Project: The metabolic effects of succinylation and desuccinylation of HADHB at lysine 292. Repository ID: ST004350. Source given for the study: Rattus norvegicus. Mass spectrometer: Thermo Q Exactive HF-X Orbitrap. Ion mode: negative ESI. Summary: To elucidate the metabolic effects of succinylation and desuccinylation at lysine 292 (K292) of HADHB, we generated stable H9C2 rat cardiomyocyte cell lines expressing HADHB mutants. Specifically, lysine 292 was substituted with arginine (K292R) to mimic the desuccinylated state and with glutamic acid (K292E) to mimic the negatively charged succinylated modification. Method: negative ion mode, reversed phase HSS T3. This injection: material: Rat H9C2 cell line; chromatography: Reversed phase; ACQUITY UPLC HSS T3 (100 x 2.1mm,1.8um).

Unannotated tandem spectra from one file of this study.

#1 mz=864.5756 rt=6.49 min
71.013 4
78.958 100
89.023 5
96.959 5
96.968 12
116.927 16
152.995 39
168.043 13
224.070 6
241.013 17
253.218 15
255.233 76
256.238 7
279.232 12
281.248 14
282.252 5
283.237 6
283.262 25
284.268 7
301.039 6
303.232 12
327.232 20

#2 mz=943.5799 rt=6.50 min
78.958 17
140.011 5
152.995 6
196.038 11
214.049 3
253.217 100
254.219 8
283.262 3
450.258 8

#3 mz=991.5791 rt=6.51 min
78.958 100
96.968 8
116.927 11
140.010 29
143.045 5
152.994 76
171.983 5
196.038 38
214.048 14
241.012 5
253.217 51
254.220 5
255.232 5
257.227 23
281.246 11
283.262 18
301.005 8
301.218 96
302.220 10
466.323 11
467.330 11
498.264 9

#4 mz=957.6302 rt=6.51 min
74.024 2
78.958 100
96.959 3
116.927 4
122.000 3
140.011 43
152.994 12
196.038 55
253.217 3
265.253 2
267.268 37
268.275 4
281.247 5
283.262 4
301.022 2
403.260 7
464.319 93
465.320 13

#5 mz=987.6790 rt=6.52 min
78.958 100
96.959 3
96.969 2
116.927 4
122.000 4
140.011 37
152.995 21
196.038 47
253.217 4
267.269 29
268.270 3
281.246 5
283.262 9
297.278 4
301.011 3
403.259 5
464.309 80
465.320 10

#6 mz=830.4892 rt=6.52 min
59.012 15
78.958 100
96.968 17
109.065 6
128.033 8
140.011 7
152.994 62
168.043 5
196.038 7
241.012 8
253.217 21
255.231 25
277.214 5
279.231 25
281.246 14
283.263 21
293.210 5
295.231 5
300.999 8
301.039 7
303.232 27
313.240 9

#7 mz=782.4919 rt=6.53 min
59.013 6
78.958 59
96.968 8
140.011 3
152.994 60
168.043 2
196.038 2
241.012 3
253.217 3
255.232 100
256.237 9
279.232 3
283.262 8
284.268 2
301.016 3
303.231 14
304.238 3
319.228 2
391.225 5
409.236 4

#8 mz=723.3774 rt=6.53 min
59.013 32
69.033 7
78.958 100
96.968 23
97.029 9
97.065 7
107.049 7
116.927 12
125.060 18
141.055 70
152.995 63
168.043 6
223.001 9
241.012 52
253.218 20
255.232 21
281.246 9
283.262 73
284.268 11
309.279 6
419.255 5
723.369 6

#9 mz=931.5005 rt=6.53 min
74.023 12
78.958 100
96.959 8
96.968 15
111.044 6
116.927 24
140.011 16
152.995 54
196.035 22
241.011 19
241.217 25
253.218 43
254.220 5
255.232 19
267.268 7
281.246 9
283.263 49
284.268 5
300.999 6
408.251 9
437.339 6
464.319 9

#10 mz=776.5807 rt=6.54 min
78.958 14
152.995 5
168.043 4
224.070 7
242.079 2
253.218 100
254.220 7
283.262 73
284.268 7
478.289 6

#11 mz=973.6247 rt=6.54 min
78.958 21
140.011 6
152.995 6
196.038 14
214.049 3
253.217 31
254.220 3
283.262 100
284.268 9
450.258 2
480.305 8

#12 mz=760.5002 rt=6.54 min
59.013 15
78.958 100
96.968 11
116.927 7
140.011 10
152.995 67
168.043 16
196.035 5
225.183 4
253.218 59
254.220 7
255.232 68
256.238 9
267.160 4
267.198 5
279.234 12
281.247 39
282.252 6
283.265 22
301.033 7
327.232 7
687.539 5

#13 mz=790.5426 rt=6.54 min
59.013 22
78.958 100
96.968 7
116.927 18
140.011 13
152.995 38
168.042 18
196.035 5
224.066 5
253.217 47
254.220 6
255.233 48
256.233 7
279.232 9
281.248 18
282.252 8
283.265 36
284.268 11
297.240 6
301.005 7
301.039 5
327.232 13

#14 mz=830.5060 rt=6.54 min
59.013 18
78.958 100
83.049 4
87.007 5
96.969 13
109.065 7
116.928 6
140.011 7
143.045 4
152.994 73
168.043 6
241.012 8
253.217 19
255.232 27
279.232 22
280.236 4
281.246 12
283.263 18
301.022 9
303.232 37
313.234 4
327.232 6

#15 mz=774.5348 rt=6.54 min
59.013 9
78.958 85
96.968 10
116.927 10
128.035 4
140.011 7
152.995 39
168.043 20
241.012 5
253.217 20
255.233 19
279.232 10
280.236 7
281.247 100
282.252 46
283.264 34
284.268 5
301.027 5
311.220 4
313.234 4
701.528 5
765.587 4

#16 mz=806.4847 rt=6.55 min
59.013 4
78.958 36
96.968 4
152.995 35
168.043 3
224.070 6
241.012 2
253.217 7
255.232 56
256.238 4
269.211 3
279.232 3
281.247 4
283.262 100
284.268 7
303.231 2
313.240 22
314.242 3
391.224 2
508.334 4

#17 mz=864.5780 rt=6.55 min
71.013 6
78.958 100
96.968 11
116.928 21
152.995 33
168.040 9
224.070 8
227.199 8
228.206 5
241.012 20
253.218 16
254.220 5
255.232 74
256.233 8
279.232 13
281.247 17
282.252 8
283.267 25
284.268 7
301.033 7
303.232 13
327.233 24

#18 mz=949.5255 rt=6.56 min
78.958 100
79.957 4
96.959 4
96.968 17
109.065 7
116.927 15
134.046 4
152.994 26
158.925 6
208.037 4
241.011 30
253.217 8
255.232 4
281.246 4
283.262 29
284.268 6
301.027 9
339.077 6
395.311 4
408.013 4
455.270 6
456.273 6

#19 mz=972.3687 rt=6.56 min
78.958 100
96.968 9
116.927 8
140.011 8
152.994 19
158.925 6
196.039 9
253.217 48
254.218 9
279.232 17
280.238 12
281.246 29
283.263 39
301.033 6
337.308 7
339.077 8
346.054 5
395.311 35
396.317 50
397.316 14
477.313 9
478.316 19

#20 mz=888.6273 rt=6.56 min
78.958 8
152.995 3
168.043 3
224.070 8
242.079 2
253.217 100
254.220 8
395.311 70
396.317 14
478.289 16

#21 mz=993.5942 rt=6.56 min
78.958 10
140.011 5
152.995 3
196.038 3
205.196 3
214.049 8
253.217 2
259.240 9
303.232 100
304.237 10
500.274 3

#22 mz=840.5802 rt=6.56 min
59.013 62
78.958 66
83.049 3
96.959 5
96.968 9
116.927 5
140.011 7
152.995 25
168.043 12
224.066 7
241.012 7
255.202 5
255.232 96
256.233 6
259.244 12
279.232 45
281.251 8
283.264 15
300.999 6
303.232 100
304.238 8
396.317 3

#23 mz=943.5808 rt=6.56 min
78.958 33
96.968 3
116.927 4
140.011 9
152.995 20
196.038 13
214.050 5
241.012 2
253.218 100
254.220 8
279.232 3
281.246 3
283.267 4
300.999 3
307.268 2
309.279 18
327.232 7
394.300 2
395.311 18
396.317 3
450.264 7
534.357 3

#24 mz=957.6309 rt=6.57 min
74.024 3
78.958 100
96.959 3
96.968 3
116.927 5
122.000 2
140.011 40
152.995 15
196.039 54
241.217 5
265.253 2
267.269 29
268.270 3
279.232 14
281.248 5
283.263 10
284.268 4
301.005 3
395.311 6
403.261 7
464.309 89
465.320 12

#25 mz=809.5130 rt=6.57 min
78.958 10
152.995 5
281.247 4
283.262 3
394.301 2
395.311 100
396.317 20
413.318 2

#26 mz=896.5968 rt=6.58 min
78.958 32
96.959 5
96.968 4
109.065 3
114.933 3
116.927 3
140.010 6
152.994 14
196.038 5
214.049 6
241.012 3
253.217 3
259.244 9
279.230 5
281.246 4
283.262 8
301.005 3
303.231 100
304.238 8
395.311 4
396.317 3
500.276 4

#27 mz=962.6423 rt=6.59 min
78.958 22
96.968 3
116.927 2
152.995 15
168.043 2
224.069 3
229.193 3
241.012 4
242.079 5
283.242 13
283.267 6
284.272 3
301.016 2
327.232 36
328.238 4
394.301 3
395.311 100
396.317 22
552.313 5

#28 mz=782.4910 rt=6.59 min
59.013 6
78.958 59
96.968 7
116.927 2
140.011 4
152.995 59
241.012 3
255.232 100
256.237 10
279.232 3
281.246 3
283.263 8
301.005 2
303.232 14
391.226 6
395.311 11
396.317 8
409.237 4

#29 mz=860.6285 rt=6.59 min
71.013 6
78.958 100
89.023 5
96.968 15
140.010 21
152.994 38
196.038 28
223.000 9
241.011 37
255.232 10
256.238 6
267.267 13
279.231 32
280.236 6
281.246 37
282.251 8
283.262 40
301.016 7
395.311 9
396.317 8
464.319 48
465.315 8

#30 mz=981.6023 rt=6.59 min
78.958 40
96.959 4
96.968 4
109.065 3
116.927 6
128.035 3
140.011 7
143.045 4
152.994 17
196.038 6
214.048 9
241.011 9
241.217 5
255.232 3
259.244 9
281.246 3
283.262 27
284.268 4
301.033 4
303.231 100
304.237 11
500.276 3

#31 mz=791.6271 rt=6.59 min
394.300 4
395.311 100
396.317 21

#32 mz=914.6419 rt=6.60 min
78.958 5
152.995 3
242.080 3
279.232 100
280.236 9
394.301 3
395.311 62
396.316 10
504.312 6

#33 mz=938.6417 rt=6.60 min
78.958 9
152.995 5
168.042 3
224.069 3
242.079 6
259.245 7
303.232 92
304.237 9
394.304 3
395.311 100
396.317 21
413.319 2
528.310 8

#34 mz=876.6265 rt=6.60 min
78.958 13
116.927 2
152.995 5
168.043 2
224.070 7
241.217 100
242.221 7
283.263 11
394.301 2
395.311 76
396.317 14
466.290 20

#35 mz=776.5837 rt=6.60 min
59.013 4
78.958 56
96.968 4
116.927 5
140.011 3
152.994 22
168.042 12
224.069 9
241.012 5
242.080 3
253.217 100
254.220 8
255.231 11
279.232 3
281.247 9
283.262 79
284.268 10
300.999 4
301.039 4
313.240 4
395.311 4
478.289 7

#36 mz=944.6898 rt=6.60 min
78.958 45
96.959 4
96.968 4
116.927 4
140.011 8
152.995 24
196.039 11
224.069 8
253.218 15
254.220 5
255.232 4
281.246 5
283.266 8
301.005 4
309.279 100
310.281 7
327.231 7
329.242 4
395.311 75
396.317 19
464.309 8
534.357 15

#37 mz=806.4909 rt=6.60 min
59.013 4
78.958 63
96.968 7
152.994 65
196.038 2
241.012 3
253.217 3
255.232 100
256.237 8
269.211 3
279.232 6
281.247 5
283.263 35
284.268 4
301.022 3
303.232 3
313.239 8
327.231 3
391.228 6
395.311 2
409.236 3
411.306 3

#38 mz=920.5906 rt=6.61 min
74.024 2
78.958 25
140.010 3
152.994 16
168.042 4
196.038 6
214.049 2
224.069 11
242.080 3
283.262 100
284.267 49
285.268 5
301.022 3
303.232 5
304.235 3
327.230 10
395.310 39
396.316 69
397.317 18
508.336 14
509.345 10
510.346 3

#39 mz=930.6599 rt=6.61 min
74.024 100
75.030 15
78.958 15
96.968 2
116.927 2
152.995 7
196.038 2
241.012 4
253.217 9
283.262 5
295.264 2
301.022 2
392.348 5
393.353 4
395.311 4
436.338 69
437.339 73
438.343 8

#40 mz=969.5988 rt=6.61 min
78.958 40
87.007 6
96.959 4
96.968 5
113.023 3
140.011 7
152.994 10
196.038 12
214.049 3
241.012 8
253.217 14
279.232 100
280.236 9
281.246 4
283.262 5
290.088 3
303.232 4
357.092 3
394.300 5
395.310 64
396.317 13
476.285 3

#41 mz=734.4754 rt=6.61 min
59.013 17
78.958 100
96.968 7
116.927 4
140.011 7
143.045 4
152.994 29
168.043 14
171.103 14
196.038 5
225.187 5
227.203 22
253.217 15
255.231 14
256.238 4
281.246 23
282.252 6
283.264 16
297.152 7
301.022 9
301.218 4
396.317 4

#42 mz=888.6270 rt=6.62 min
78.958 11
152.995 5
168.043 3
224.067 8
253.218 100
254.219 9
283.262 2
301.011 3
395.312 74
396.318 14
478.290 16
479.301 2

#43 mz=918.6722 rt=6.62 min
74.024 39
75.030 6
78.958 14
152.995 9
196.038 3
224.070 7
241.217 3
242.080 2
280.236 2
283.262 100
284.268 11
303.232 7
394.303 2
395.311 61
396.316 11
436.338 26
437.339 29
438.340 3
508.336 16
509.346 2

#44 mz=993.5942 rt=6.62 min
78.958 20
140.011 9
152.995 5
196.038 18
205.196 2
214.049 7
253.217 4
259.241 9
279.232 3
303.232 100
304.238 9
500.277 8

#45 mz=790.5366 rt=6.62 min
78.958 3
394.301 16
395.311 100
396.316 3

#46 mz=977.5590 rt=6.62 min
74.024 100
75.030 8
78.958 64
116.927 7
140.011 12
152.995 25
196.038 27
214.049 7
241.012 7
255.232 7
259.245 8
279.232 95
280.236 10
283.262 8
303.232 72
304.238 8
433.312 8
435.334 34
436.339 81
437.338 33
476.274 9
500.276 7

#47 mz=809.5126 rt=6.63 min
59.013 3
74.024 6
78.958 46
87.007 5
96.968 5
152.995 25
241.012 5
255.231 8
256.238 3
281.247 19
282.252 7
283.264 15
301.016 4
303.232 4
315.255 3
394.300 3
395.311 100
396.317 16
413.319 3
436.338 5
437.338 6
438.342 3

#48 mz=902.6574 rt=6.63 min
74.024 19
78.958 100
96.959 7
96.968 5
140.011 41
152.995 15
196.038 42
241.012 5
267.231 43
267.268 23
268.237 6
268.270 6
281.247 9
282.252 4
283.262 16
301.016 4
395.311 22
396.317 5
436.339 26
464.308 69
465.320 29
466.323 24

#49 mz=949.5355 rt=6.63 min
74.024 7
78.958 100
96.960 5
96.968 14
109.065 8
116.927 8
140.011 4
152.995 30
158.925 3
241.012 25
255.232 4
272.953 4
279.232 4
281.248 16
282.252 8
283.263 27
284.268 5
301.005 5
336.379 3
339.077 4
436.339 5
437.339 3

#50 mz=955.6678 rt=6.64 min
74.023 91
75.030 3
279.231 7
392.349 6
436.338 100
437.338 21

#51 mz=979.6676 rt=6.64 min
74.024 92
75.030 3
303.232 4
392.350 6
436.340 100
437.339 22

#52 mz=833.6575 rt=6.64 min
74.023 31
75.030 3
78.958 61
96.968 9
152.995 73
223.001 3
241.011 14
255.232 22
256.238 2
279.232 18
280.236 2
281.246 12
282.253 8
283.263 100
327.234 5
391.226 2
419.255 4
436.339 35
437.270 3
437.338 31
438.341 4

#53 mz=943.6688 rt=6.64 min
74.024 85
75.030 3
78.958 11
152.995 5
267.231 6
283.262 2
301.027 2
309.277 4
392.349 6
395.311 2
436.338 100
437.338 20

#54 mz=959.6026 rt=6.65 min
74.023 97
75.030 8
78.958 9
140.010 2
152.994 10
196.038 4
283.262 6
303.232 14
392.349 6
435.333 2
436.338 100
437.338 24
438.341 9
439.348 6
500.275 4

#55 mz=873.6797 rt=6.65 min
74.024 59
392.350 3
436.339 100
437.339 19

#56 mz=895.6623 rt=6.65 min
74.024 100
75.030 3
78.958 13
96.959 2
152.994 5
303.231 3
392.351 5
436.339 79
437.338 16
895.665 6

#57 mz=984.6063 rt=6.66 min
74.024 72
75.030 16
78.958 100
140.011 27
152.995 40
196.036 37
214.049 8
267.231 8
267.268 12
283.262 12
301.033 8
327.230 18
329.249 20
436.340 61
437.341 18
438.345 17
439.351 17
440.349 7
464.309 33
465.318 17
466.325 18
524.278 7

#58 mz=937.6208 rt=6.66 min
78.958 20
140.011 9
152.995 4
196.038 21
205.196 2
214.049 6
259.240 9
303.232 100
304.238 8
395.310 5
436.339 2
500.276 14

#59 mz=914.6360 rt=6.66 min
74.024 4
78.958 15
140.011 3
152.995 5
196.038 6
224.070 5
279.232 100
280.237 20
281.248 3
283.262 3
395.311 36
396.316 7
436.339 4
476.274 5
477.283 2
504.312 8

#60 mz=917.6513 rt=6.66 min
74.024 62
75.030 2
78.958 16
87.007 3
140.011 4
152.994 6
196.039 9
241.215 4
279.232 5
280.236 3
281.246 3
283.262 100
284.268 8
301.011 3
392.346 4
395.312 9
396.317 2
397.318 3
436.339 72
437.339 19
480.305 11
508.336 2
